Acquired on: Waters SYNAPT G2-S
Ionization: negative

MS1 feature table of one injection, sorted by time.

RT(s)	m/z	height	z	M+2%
682	295.176	2.3e2	-	-
682	311.219	2.1e2	-	-
682	157.940	2.1e2	-	-
682	251.132	1.9e2	-	-
682	401.110	1.8e2	-	-
682	443.287	1.8e2	-	-
682	280.966	1.8e2	-	-
682	367.147	1.8e2	-	-
682	171.073	1.7e2	-	-
682	263.132	1.6e2	-	-
682	257.211	1.5e2	-	-
682	199.103	1.5e2	-	-
682	240.030	1.4e2	-	-
682	367.274	1.1e2	-	-
685	287.148	2.2e2	-	-
688	942.563	3.0e2	-	-
688	313.198	2.0e2	-	-
688	204.945	1.8e2	-	-
688	185.017	1.5e2	-	-
688	269.176	1.4e2	-	-
688	283.153	1.4e2	-	-
688	1032.491	1.2e2	-	-
691	261.038	2.2e2	-	-
691	129.986	2.1e2	-	-
691	274.981	1.9e2	-	-
691	653.456	1.9e2	-	-
691	429.137	1.7e2	-	-
691	183.012	1.6e2	-	-
694	327.118	2.4e2	-	-
694	479.350	2.4e2	-	-
694	162.028	2.3e2	-	-
694	338.202	1.5e2	-	-
694	228.164	1.3e2	-	-
699	425.240	2.5e2	-	-
699	384.924	1.8e2	-	-
699	817.445	1.6e2	-	-
702	840.419	2.2e2	-	-
702	379.204	1.9e2	-	-
702	379.168	1.8e2	-	-
702	86.998	1.7e2	-	-
702	378.150	1.5e2	-	-
705	572.400	2.3e2	-	-
705	354.140	2.2e2	-	-
705	179.045	2.0e2	-	-
705	214.056	1.7e2	-	-
705	336.222	1.6e2	-	-
705	327.257	1.6e2	-	-
705	469.136	1.5e2	-	-
705	229.097	1.5e2	-	-
705	243.162	1.4e2	-	-
705	239.096	1.4e2	-	-
705	309.203	1.3e2	-	-
705	835.420	1.3e2	-	-
708	413.180	2.0e2	-	-
708	196.068	1.9e2	-	-
708	69.008	1.8e2	-	-
708	189.063	1.7e2	-	-
708	145.060	1.6e2	-	-
708	277.181	1.4e2	-	-
708	145.097	1.2e2	-	-
711	260.109	2.4e2	-	-
711	237.116	2.3e2	-	-
711	215.041	1.9e2	-	-
711	285.132	1.9e2	-	-
711	167.116	1.9e2	-	-
711	225.154	1.6e2	-	-
711	355.242	1.6e2	-	-
711	492.340	1.5e2	-	-
711	212.063	1.4e2	-	-
714	183.016	2.8e2	-	-
714	178.956	2.4e2	-	-
714	209.088	2.0e2	-	-
714	299.184	1.9e2	-	-
714	455.124	1.8e2	-	-
714	544.283	1.8e2	-	-
714	439.362	1.7e2	-	-
714	495.417	1.6e2	-	-
714	186.121	1.4e2	-	-
714	395.303	1.2e2	-	-
717	385.152	1.7e2	-	-
717	267.198	1.7e2	-	-
717	395.161	1.4e2	-	-
717	505.327	1.4e2	-	-
717	154.072	1.4e2	-	-
717	383.305	1.4e2	-	-
717	295.132	1.3e2	-	-
720	311.218	2.6e2	-	-
720	387.104	2.2e2	-	-
720	669.412	2.1e2	-	-
720	263.132	2.0e2	-	-
720	213.155	1.3e2	-	-
723	310.926	2.6e2	-	-
723	395.233	2.3e2	-	-
723	270.989	2.2e2	-	-
723	261.039	2.2e2	-	-
723	395.377	2.2e2	-	-
723	259.035	2.1e2	-	-
723	310.146	2.1e2	-	-
723	492.321	1.8e2	-	-
723	117.939	1.6e2	-	-
